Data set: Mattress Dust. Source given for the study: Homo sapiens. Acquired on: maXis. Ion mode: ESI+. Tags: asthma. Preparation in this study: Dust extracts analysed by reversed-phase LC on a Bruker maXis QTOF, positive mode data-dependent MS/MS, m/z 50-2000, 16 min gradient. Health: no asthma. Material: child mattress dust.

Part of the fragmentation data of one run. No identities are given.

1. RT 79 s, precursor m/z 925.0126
	677.9797/33
	789.9861/47
	922.0101/999
	923.0112/478

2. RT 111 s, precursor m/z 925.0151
	677.9763/32
	678.9752/31
	789.9924/42
	922.0101/999
	923.0114/413

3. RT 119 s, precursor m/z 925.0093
	789.9857/49
	922.0117/999
	923.0132/440

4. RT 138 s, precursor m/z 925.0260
	677.9766/40
	789.9828/40
	922.0095/999
	922.1436/36
	923.0098/345

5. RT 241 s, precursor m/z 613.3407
	303.0471/145
	613.3403/999

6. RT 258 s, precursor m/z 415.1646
	153.0211/73
	171.0325/125
	209.0489/323
	227.0586/999
	228.0627/105
	245.0699/870
	246.0714/60
	263.0800/401
	264.0824/106
	415.1617/69

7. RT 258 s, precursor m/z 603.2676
	209.0485/47
	227.0589/414
	228.0617/50
	245.0706/714
	246.0706/59
	263.0811/362
	264.0826/90
	415.1639/999
	416.1700/249
	433.1794/56

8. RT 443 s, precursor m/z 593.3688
	155.0639/81
	243.1203/79
	331.1703/155
	375.1992/802
	376.1987/81
	424.1742/316
	425.1826/999
	426.1868/215
	427.1807/93
	593.3684/914

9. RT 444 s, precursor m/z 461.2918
	111.0400/78
	127.0357/90
	156.0741/88
	171.0622/61
	199.0945/96
	243.1200/546
	292.0957/389
	293.1036/999
	294.1043/130
	461.2909/572

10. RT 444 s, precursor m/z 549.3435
	155.0665/68
	171.0623/90
	199.0946/85
	243.1194/71
	331.1742/738
	332.1738/140
	380.1471/304
	381.1569/999
	382.1577/172
	549.3445/620

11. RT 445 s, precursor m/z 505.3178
	127.0351/140
	155.0671/163
	171.0615/185
	287.1468/729
	288.1497/132
	336.1227/297
	337.1292/999
	338.1322/162
	339.1242/132
	505.3176/646

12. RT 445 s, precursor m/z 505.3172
	127.0352/141
	155.0676/164
	171.0639/112
	243.1186/180
	287.1477/678
	288.1469/110
	336.1245/397
	337.1286/999
	338.1316/168
	505.3158/836

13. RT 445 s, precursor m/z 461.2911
	111.0392/120
	171.0626/99
	199.0938/105
	215.0850/111
	243.1209/509
	244.1249/122
	292.0939/494
	293.1034/999
	294.1065/125
	461.2886/560

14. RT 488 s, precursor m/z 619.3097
	239.0868/21
	499.3603/126
	500.3620/25
	539.3526/31
	619.3096/999

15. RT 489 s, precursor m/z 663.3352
	543.3848/51
	544.3896/31
	661.3962/56
	663.3348/999

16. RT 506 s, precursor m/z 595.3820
	509.2720/36
	595.3806/999

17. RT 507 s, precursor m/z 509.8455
	155.0661/55
	177.1131/76
	375.2072/52
	421.2278/68
	433.1935/53
	451.2038/52
	507.3275/999
	508.3314/528

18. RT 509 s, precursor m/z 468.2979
	133.0827/66
	144.0766/107
	177.1094/69
	375.1964/81
	377.2133/70
	465.3074/98
	465.7854/69
	466.3011/63
	468.2972/999

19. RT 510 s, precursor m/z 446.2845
	133.0851/115
	144.0702/137
	177.1124/211
	446.2831/999

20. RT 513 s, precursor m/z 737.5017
	737.5019/999

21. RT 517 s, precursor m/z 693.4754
	693.4755/999

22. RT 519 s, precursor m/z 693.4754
	693.4728/999

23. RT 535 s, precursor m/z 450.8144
	177.1109/328
	289.1606/229
	369.2981/999
	370.3024/532
	437.2349/326

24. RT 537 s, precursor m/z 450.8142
	369.2970/999
	370.3014/224
	371.3115/89

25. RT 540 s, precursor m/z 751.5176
	751.5145/999

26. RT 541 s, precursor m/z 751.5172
	751.5162/999

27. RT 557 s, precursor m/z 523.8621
	133.0858/975
	144.0759/680
	166.0884/521
	177.1111/999
	333.1899/343
	375.1946/324
	377.2136/300

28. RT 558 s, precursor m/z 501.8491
	133.0858/999
	144.0752/621
	166.0842/520
	177.1106/909
	333.1919/660
	377.2148/879
	457.3519/537
	481.2673/442
	499.3706/347

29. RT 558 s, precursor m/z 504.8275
	133.0837/170
	144.0744/177
	166.0881/85
	177.1119/91
	377.2193/127
	504.8266/999

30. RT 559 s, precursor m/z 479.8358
	133.0857/953
	144.0760/686
	177.1113/999
	283.1753/241
	287.1411/237
	289.1630/333
	331.1678/359
	333.1877/658
	377.2144/338
	378.2255/253
